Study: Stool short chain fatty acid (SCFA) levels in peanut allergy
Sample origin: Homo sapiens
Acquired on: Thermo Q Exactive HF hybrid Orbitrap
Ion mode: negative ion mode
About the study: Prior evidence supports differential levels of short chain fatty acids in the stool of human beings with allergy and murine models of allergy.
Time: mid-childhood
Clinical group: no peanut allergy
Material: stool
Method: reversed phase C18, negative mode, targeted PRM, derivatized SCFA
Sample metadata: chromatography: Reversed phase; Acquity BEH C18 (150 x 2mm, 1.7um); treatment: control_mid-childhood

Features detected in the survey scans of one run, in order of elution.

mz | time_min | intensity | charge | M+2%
311.069 | 6.65 | 4.0e3 | - | -
211.046 | 6.65 | 1.6e4 | - | -
316.875 | 6.65 | 5.1e3 | - | -
309.964 | 6.66 | 2.2e4 | - | -
299.935 | 6.66 | 4.2e3 | - | -
208.961 | 6.66 | 4.2e3 | - | -
359.946 | 6.66 | 4.1e3 | - | -
348.084 | 6.66 | 7.2e3 | - | -
299.115 | 6.67 | 1.3e4 | - | -
416.072 | 6.67 | 8.8e3 | - | -
377.951 | 6.67 | 6.8e3 | - | -
155.931 | 6.67 | 4.7e3 | - | -
414.056 | 6.67 | 4.5e3 | - | -
198.113 | 6.67 | 3.8e3 | - | -
252.099 | 6.67 | 6.2e3 | - | -
366.092 | 6.67 | 5.1e3 | - | -
231.087 | 6.68 | 4.4e3 | - | -
390.902 | 6.68 | 4.2e3 | - | -
300.919 | 6.68 | 3.9e3 | - | -
207.918 | 6.69 | 5.9e3 | - | -
237.907 | 6.69 | 4.8e3 | - | -
226.070 | 6.69 | 4.8e3 | - | -
197.081 | 6.69 | 4.2e3 | - | -
402.117 | 6.70 | 6.7e3 | - | -
348.045 | 6.70 | 1.3e4 | - | -
444.891 | 6.70 | 3.7e3 | - | -
298.105 | 6.71 | 1.7e4 | - | -
280.058 | 6.71 | 9.4e3 | - | -
365.889 | 6.71 | 4.3e3 | - | -
422.208 | 6.71 | 7.2e3 | - | -
199.097 | 6.72 | 9.0e3 | - | -
499.217 | 6.72 | 8.7e3 | - | -
449.227 | 6.72 | 6.8e3 | - | -
355.893 | 6.72 | 4.2e3 | - | -
344.110 | 6.72 | 4.1e3 | - | -
243.124 | 6.72 | 6.8e3 | - | -
249.031 | 6.72 | 6.6e3 | - | -
256.921 | 6.72 | 4.2e3 | - | -
222.906 | 6.72 | 4.1e3 | - | -
187.873 | 6.72 | 3.9e3 | - | -
271.924 | 6.72 | 3.8e3 | - | -
178.062 | 6.73 | 1.2e4 | - | -
331.090 | 6.73 | 9.9e3 | - | -
238.047 | 6.73 | 7.8e3 | - | -
219.931 | 6.73 | 5.2e3 | - | -
395.909 | 6.73 | 5.0e3 | - | -
306.068 | 6.73 | 4.7e3 | - | -
298.943 | 6.73 | 4.0e3 | - | -
304.071 | 6.74 | 1.4e4 | - | -
235.990 | 6.74 | 8.5e3 | - | -
155.045 | 6.74 | 4.5e3 | - | -
364.878 | 6.74 | 3.8e3 | - | -
433.837 | 6.74 | 4.4e3 | - | -
236.912 | 6.74 | 4.3e3 | - | -
227.038 | 6.74 | 3.8e3 | - | -
478.149 | 6.75 | 5.7e3 | - | -
354.896 | 6.75 | 5.2e3 | - | -
411.855 | 6.75 | 5.1e3 | - | -
258.039 | 6.76 | 5.4e3 | - | -
208.973 | 6.76 | 4.5e3 | - | -
289.890 | 6.76 | 4.1e3 | - | -
160.915 | 6.76 | 4.5e3 | - | -
208.961 | 6.76 | 3.8e3 | - | -
201.113 | 6.76 | 3.7e3 | - | -
322.887 | 6.77 | 6.8e3 | - | -
163.897 | 6.77 | 5.6e3 | - | -
406.124 | 6.77 | 4.1e3 | - | -
154.014 | 6.77 | 6.4e3 | - | -
183.913 | 6.77 | 4.0e3 | - | -
249.030 | 6.78 | 5.5e3 | - | -
207.918 | 6.78 | 5.5e3 | - | -
174.926 | 6.78 | 4.3e3 | - | -
171.019 | 6.78 | 4.0e3 | - | -
292.131 | 6.78 | 6.1e3 | - | -
235.990 | 6.79 | 8.9e3 | - | -
181.015 | 6.79 | 5.3e3 | - | -
318.106 | 6.79 | 8.5e3 | - | -
379.020 | 6.79 | 5.4e3 | - | -
381.018 | 6.79 | 4.6e3 | - | -
356.888 | 6.79 | 4.1e3 | - | -
167.071 | 6.79 | 3.7e3 | - | -
345.125 | 6.79 | 8.6e3 | - | -
269.103 | 6.79 | 4.3e3 | - | -
150.946 | 6.80 | 6.2e3 | - | -
176.884 | 6.80 | 4.0e3 | - | -
350.116 | 6.81 | 1.0e4 | - | -
241.914 | 6.81 | 4.4e3 | - | -
280.898 | 6.81 | 4.4e3 | - | -
198.046 | 6.81 | 4.0e3 | - | -
406.051 | 6.81 | 2.2e4 | - | -
424.062 | 6.81 | 7.0e3 | - | -
189.921 | 6.81 | 5.7e3 | - | -
286.970 | 6.81 | 5.1e3 | - | -
282.092 | 6.82 | 2.0e4 | - | -
487.170 | 6.82 | 1.5e4 | - | -
287.056 | 6.82 | 5.3e3 | - | -
369.861 | 6.82 | 4.1e3 | - | -
398.887 | 6.83 | 4.7e3 | - | -
215.092 | 6.83 | 4.7e3 | - | -
208.961 | 6.83 | 4.5e3 | - | -
279.024 | 6.83 | 6.5e3 | - | -
227.038 | 6.83 | 4.9e3 | - | -
366.056 | 6.83 | 4.8e3 | - | -
165.030 | 6.84 | 1.3e4 | - | -
342.095 | 6.84 | 4.1e3 | - | -
233.068 | 6.85 | 1.5e4 | - | -
347.061 | 6.85 | 1.3e4 | - | -
279.110 | 6.85 | 1.1e4 | - | -
342.040 | 6.85 | 9.0e3 | - | -
279.074 | 6.85 | 7.4e3 | - | -
356.137 | 6.85 | 6.2e3 | - | -
464.879 | 6.85 | 5.2e3 | - | -
393.104 | 6.85 | 5.1e3 | - | -
489.871 | 6.85 | 4.8e3 | - | -
387.115 | 6.85 | 4.0e3 | - | -
280.920 | 6.85 | 3.9e3 | - | -
320.050 | 6.86 | 1.6e4 | - | -
267.848 | 6.86 | 5.0e3 | - | -
379.922 | 6.86 | 4.2e3 | - | -
204.936 | 6.86 | 3.8e3 | - | -
218.934 | 6.86 | 4.3e3 | - | -
334.881 | 6.87 | 5.7e3 | - | -
356.888 | 6.87 | 5.0e3 | - | -
291.875 | 6.87 | 4.7e3 | - | -
343.894 | 6.87 | 4.7e3 | - | -
325.907 | 6.87 | 4.4e3 | - | -
157.871 | 6.87 | 9.6e3 | - | -
343.122 | 6.87 | 4.8e3 | - | -
193.926 | 6.88 | 5.5e3 | - | -
324.882 | 6.88 | 5.1e3 | - | -
385.939 | 6.88 | 1.1e4 | - | -
363.876 | 6.88 | 5.2e3 | - | -
324.084 | 6.88 | 5.1e3 | - | -
174.998 | 6.89 | 4.8e3 | - | -
331.040 | 6.89 | 2.2e4 | - | -
213.929 | 6.89 | 1.9e4 | - | -
196.947 | 6.89 | 1.8e4 | - | -
339.966 | 6.89 | 1.1e4 | - | -
337.969 | 6.89 | 1.4e4 | - | -
254.927 | 6.89 | 1.3e4 | - | -
314.998 | 6.89 | 1.2e4 | - | -
312.996 | 6.89 | 9.3e3 | - | -
345.183 | 6.90 | 2.0e4 | - | -
394.891 | 6.90 | 1.6e4 | - | -
482.128 | 6.91 | 2.2e4 | - | -
383.017 | 6.91 | 1.2e4 | - | -
174.914 | 6.91 | 8.6e3 | - | -
349.079 | 6.91 | 7.9e3 | - | -
174.996 | 6.91 | 7.7e3 | - | -
322.022 | 6.91 | 2.0e4 | - | -
234.912 | 6.91 | 1.6e4 | - | -
488.130 | 6.91 | 1.4e4 | - | -
313.029 | 6.91 | 1.3e4 | - | -
480.127 | 6.91 | 1.3e4 | - | -
401.886 | 6.91 | 1.2e4 | - | -
258.103 | 6.91 | 1.2e4 | - | -
359.035 | 6.91 | 1.0e4 | - | -
427.859 | 6.91 | 7.8e3 | - | -
234.761 | 6.92 | 1.8e4 | - | -
230.766 | 6.92 | 1.8e4 | - | -
229.108 | 6.92 | 1.5e4 | - | -
400.910 | 6.92 | 1.4e4 | - | -
424.019 | 6.92 | 1.4e4 | - | -
415.986 | 6.92 | 1.3e4 | - | -
305.001 | 6.92 | 1.3e4 | - | -
323.030 | 6.92 | 1.2e4 | - | -
408.009 | 6.92 | 9.0e3 | - | -
250.072 | 6.92 | 1.8e4 | - | -
388.012 | 6.92 | 1.5e4 | - | -
169.091 | 6.92 | 1.2e4 | - | -
465.190 | 6.93 | 1.7e4 | - | -
243.947 | 6.93 | 1.7e4 | - | -
464.196 | 6.93 | 1.4e4 | - | -
178.025 | 6.93 | 6.5e3 | - | -
259.934 | 6.93 | 1.8e4 | - | -
308.989 | 6.93 | 1.3e4 | - | -
329.143 | 6.93 | 1.2e4 | - | -
354.032 | 6.93 | 1.1e4 | - | -
300.902 | 6.94 | 2.1e4 | - | -
153.052 | 6.94 | 1.7e4 | - | -
289.120 | 6.94 | 1.6e4 | - | -
224.067 | 6.94 | 1.5e4 | - | -
275.094 | 6.94 | 1.3e4 | - | -
188.907 | 6.94 | 1.3e4 | - | -
462.879 | 6.94 | 1.1e4 | - | -
275.906 | 6.94 | 1.1e4 | - | -
373.064 | 6.94 | 1.4e4 | - | -
458.162 | 6.95 | 9.7e3 | - | -
368.890 | 6.95 | 1.2e4 | - | -
222.911 | 6.95 | 9.9e3 | - | -
188.887 | 6.95 | 7.4e3 | - | -
222.983 | 6.95 | 7.3e3 | - | -
356.831 | 6.96 | 9.2e3 | - | -
468.897 | 6.96 | 8.7e3 | - | -
292.987 | 6.96 | 8.5e3 | - | -
159.981 | 6.96 | 7.8e3 | - | -
150.946 | 6.96 | 6.8e3 | - | -
335.897 | 6.96 | 6.2e3 | - | -
191.929 | 6.96 | 5.9e3 | - | -
352.996 | 6.96 | 1.8e4 | - | -
157.871 | 6.96 | 1.0e4 | - | -
306.050 | 6.96 | 1.0e4 | - | -
246.936 | 6.96 | 7.6e3 | - | -
210.983 | 6.96 | 6.7e3 | - | -
196.947 | 6.97 | 1.6e4 | - | -
228.963 | 6.97 | 1.1e4 | - | -
229.874 | 6.97 | 9.5e3 | - | -
401.926 | 6.97 | 9.5e3 | - | -
218.321 | 6.97 | 8.9e3 | - | -
165.019 | 6.97 | 8.9e3 | - | -
488.829 | 6.97 | 7.9e3 | - | -
166.926 | 6.97 | 7.7e3 | - | -
306.040 | 6.97 | 7.5e3 | - | -
191.107 | 6.97 | 5.9e3 | - | -
323.063 | 6.97 | 1.2e4 | - | -
305.971 | 6.97 | 1.1e4 | - | -
154.990 | 6.97 | 1.1e4 | - | -
216.937 | 6.97 | 9.2e3 | - | -
308.959 | 6.97 | 7.5e3 | - | -
228.960 | 6.97 | 6.8e3 | - | -
155.931 | 6.97 | 4.8e3 | - | -
157.086 | 6.97 | 4.6e3 | - | -
323.901 | 6.97 | 4.6e3 | - | -
167.071 | 6.97 | 4.5e3 | - | -
399.920 | 6.97 | 1.0e4 | - | -
211.097 | 6.97 | 8.9e3 | - | -
235.991 | 6.97 | 8.8e3 | - | -
237.897 | 6.97 | 6.8e3 | - | -
417.925 | 6.97 | 6.4e3 | - | -
166.014 | 6.97 | 6.3e3 | - | -
181.917 | 6.97 | 5.9e3 | - | -
291.865 | 6.97 | 5.7e3 | - | -
174.001 | 6.97 | 5.5e3 | - | -
247.924 | 6.98 | 1.4e4 | - | -
413.201 | 6.98 | 5.9e3 | - | -
196.885 | 6.98 | 5.5e3 | - | -
172.936 | 6.98 | 5.1e3 | - | -
164.895 | 6.98 | 5.1e3 | - | -
239.129 | 6.98 | 5.0e3 | - | -
320.886 | 6.98 | 4.8e3 | - | -
387.115 | 6.98 | 4.1e3 | - | -
156.924 | 6.98 | 7.2e3 | - | -
248.909 | 6.98 | 4.3e3 | - | -
350.859 | 6.99 | 5.8e3 | - | -
189.030 | 6.99 | 5.8e3 | - | -
319.984 | 6.99 | 4.9e3 | - | -
325.907 | 6.99 | 4.4e3 | - | -
307.856 | 6.99 | 8.3e3 | - | -
370.887 | 7.00 | 6.9e3 | - | -
201.113 | 7.00 | 3.8e3 | - | -
280.919 | 7.00 | 4.2e3 | - | -
157.871 | 7.01 | 7.9e3 | - | -
438.874 | 7.01 | 4.0e3 | - | -
316.094 | 7.01 | 1.0e4 | - | -
314.874 | 7.01 | 3.8e3 | - | -
235.863 | 7.02 | 6.4e3 | - | -
231.087 | 7.02 | 4.3e3 | - | -
342.825 | 7.02 | 4.2e3 | - | -
191.929 | 7.02 | 5.1e3 | - | -
193.050 | 7.02 | 4.6e3 | - | -
161.045 | 7.02 | 4.0e3 | - | -
213.055 | 7.03 | 1.8e4 | - | -
343.894 | 7.03 | 4.0e3 | - | -
174.996 | 7.04 | 7.1e3 | - | -
249.030 | 7.04 | 5.0e3 | - | -
161.893 | 7.04 | 4.9e3 | - | -
365.889 | 7.04 | 4.8e3 | - | -
261.893 | 7.04 | 4.8e3 | - | -
209.079 | 7.04 | 4.2e3 | - | -
258.039 | 7.04 | 4.6e3 | - | -
363.876 | 7.05 | 4.0e3 | - | -
346.105 | 7.06 | 5.7e3 | - | -
301.935 | 7.06 | 4.7e3 | - | -
254.906 | 7.06 | 4.6e3 | - | -
157.872 | 7.06 | 7.4e3 | - | -
321.943 | 7.06 | 5.7e3 | - | -
208.973 | 7.06 | 3.9e3 | - | -
324.943 | 7.06 | 4.4e3 | - | -
244.960 | 7.06 | 3.8e3 | - | -
222.052 | 7.07 | 1.3e4 | - | -
377.844 | 7.07 | 4.0e3 | - | -
438.077 | 7.07 | 1.1e4 | - | -
294.073 | 7.07 | 9.7e3 | - | -
341.089 | 7.07 | 8.2e3 | - | -
185.081 | 7.07 | 7.7e3 | - | -
249.030 | 7.07 | 5.8e3 | - | -
291.875 | 7.07 | 4.3e3 | - | -
267.909 | 7.08 | 1.2e4 | - | -
442.149 | 7.08 | 1.0e4 | - | -
181.016 | 7.08 | 6.0e3 | - | -
169.050 | 7.08 | 5.0e3 | - | -
259.119 | 7.08 | 4.3e3 | - | -
269.103 | 7.08 | 3.8e3 | - | -
235.991 | 7.08 | 9.1e3 | - | -
174.997 | 7.08 | 7.1e3 | - | -
156.915 | 7.08 | 5.1e3 | - | -
294.986 | 7.08 | 4.6e3 | - | -
198.966 | 7.08 | 4.1e3 | - | -
199.939 | 7.09 | 5.4e3 | - | -
362.100 | 7.10 | 8.9e3 | - | -
388.892 | 7.10 | 5.6e3 | - | -
248.891 | 7.10 | 5.5e3 | - | -
443.175 | 7.10 | 3.8e3 | - | -
265.890 | 7.10 | 1.2e4 | - | -
316.094 | 7.10 | 1.1e4 | - | -
163.039 | 7.10 | 4.6e3 | - | -
197.081 | 7.10 | 4.3e3 | - | -
164.035 | 7.10 | 3.8e3 | - | -
430.087 | 7.11 | 7.2e3 | - | -
427.859 | 7.11 | 5.8e3 | - | -
189.029 | 7.11 | 4.8e3 | - | -
295.882 | 7.11 | 4.0e3 | - | -
223.028 | 7.11 | 7.0e3 | - | -
180.929 | 7.11 | 6.8e3 | - | -
355.032 | 7.11 | 4.0e3 | - | -
287.045 | 7.11 | 1.7e4 | - | -
241.039 | 7.11 | 1.1e4 | - | -
295.080 | 7.12 | 7.0e3 | - | -
181.016 | 7.12 | 5.2e3 | - | -
249.030 | 7.12 | 5.2e3 | - | -
186.113 | 7.12 | 3.8e3 | - | -
157.871 | 7.13 | 6.7e3 | - | -
207.918 | 7.13 | 5.1e3 | - | -
298.943 | 7.13 | 4.2e3 | - | -
227.038 | 7.13 | 3.9e3 | - | -
209.833 | 7.13 | 3.7e3 | - | -
273.924 | 7.14 | 5.9e3 | - | -
166.014 | 7.14 | 5.2e3 | - | -
248.891 | 7.14 | 5.6e3 | - | -
193.926 | 7.14 | 4.9e3 | - | -
267.887 | 7.14 | 4.3e3 | - | -
318.952 | 7.14 | 4.1e3 | - | -
425.065 | 7.14 | 4.7e3 | - | -
254.906 | 7.14 | 4.1e3 | - | -
383.154 | 7.15 | 4.5e3 | - | -
175.968 | 7.15 | 6.5e3 | - | -
300.919 | 7.15 | 3.9e3 | - | -
275.994 | 7.15 | 3.8e3 | - | -
186.887 | 7.15 | 3.7e3 | - | -
196.946 | 7.16 | 1.5e4 | - | -
217.865 | 7.16 | 1.0e4 | - | -
215.092 | 7.16 | 3.9e3 | - | -
244.948 | 7.16 | 6.3e3 | - | -
187.014 | 7.16 | 5.1e3 | - | -
219.931 | 7.16 | 5.1e3 | - | -
248.909 | 7.17 | 4.2e3 | - | -
444.891 | 7.17 | 3.8e3 | - | -
440.890 | 7.18 | 6.4e3 | - | -
172.929 | 7.19 | 3.8e3 | - | -
208.961 | 7.19 | 3.8e3 | - | -
301.918 | 7.20 | 1.4e4 | - | -
364.878 | 7.20 | 4.3e3 | - | -
231.087 | 7.20 | 4.2e3 | - | -
352.077 | 7.20 | 1.5e4 | - | -
387.095 | 7.20 | 8.2e3 | - | -
249.030 | 7.20 | 5.5e3 | - | -
181.016 | 7.20 | 5.1e3 | - | -
322.893 | 7.20 | 4.6e3 | - | -
294.035 | 7.20 | 4.2e3 | - | -
271.925 | 7.20 | 3.8e3 | - | -
235.990 | 7.21 | 8.7e3 | - | -
455.083 | 7.21 | 2.1e4 | - | -
409.077 | 7.21 | 2.0e4 | 1 | -
377.066 | 7.21 | 1.1e4 | - | -
160.915 | 7.21 | 4.7e3 | - | -
196.894 | 7.21 | 3.7e3 | - | -
174.996 | 7.22 | 7.0e3 | - | -
180.931 | 7.22 | 4.8e3 | - | -
222.906 | 7.22 | 4.3e3 | - | -
157.871 | 7.22 | 6.7e3 | - | -
259.119 | 7.22 | 4.0e3 | - | -
289.890 | 7.23 | 3.8e3 | - | -
437.849 | 7.23 | 4.9e3 | - | -
191.931 | 7.23 | 4.9e3 | - | -
237.908 | 7.23 | 3.8e3 | - | -
325.862 | 7.24 | 7.8e3 | - | -
193.926 | 7.24 | 5.0e3 | - | -
351.901 | 7.24 | 4.7e3 | - | -
377.844 | 7.24 | 4.2e3 | - | -
157.086 | 7.24 | 4.4e3 | - | -
164.035 | 7.24 | 3.7e3 | - | -
301.094 | 7.24 | 4.5e3 | - | -
345.864 | 7.24 | 4.2e3 | - | -
415.088 | 7.25 | 1.6e4 | - | -
356.074 | 7.25 | 6.0e3 | - | -
365.889 | 7.25 | 4.7e3 | - | -
298.944 | 7.25 | 4.1e3 | - | -
373.064 | 7.26 | 5.0e3 | - | -
348.042 | 7.26 | 4.7e3 | - | -
360.975 | 7.26 | 4.1e3 | - | -
159.886 | 7.26 | 3.8e3 | - | -
346.045 | 7.26 | 8.9e3 | - | -
433.837 | 7.26 | 3.9e3 | - | -
236.068 | 7.27 | 1.9e4 | - | -
209.185 | 7.27 | 5.5e3 | - | -
183.913 | 7.27 | 4.6e3 | - | -
169.050 | 7.28 | 3.8e3 | - | -
293.126 | 7.28 | 4.5e3 | - | -
189.888 | 7.28 | 4.2e3 | - | -
235.990 | 7.29 | 9.0e3 | - | -
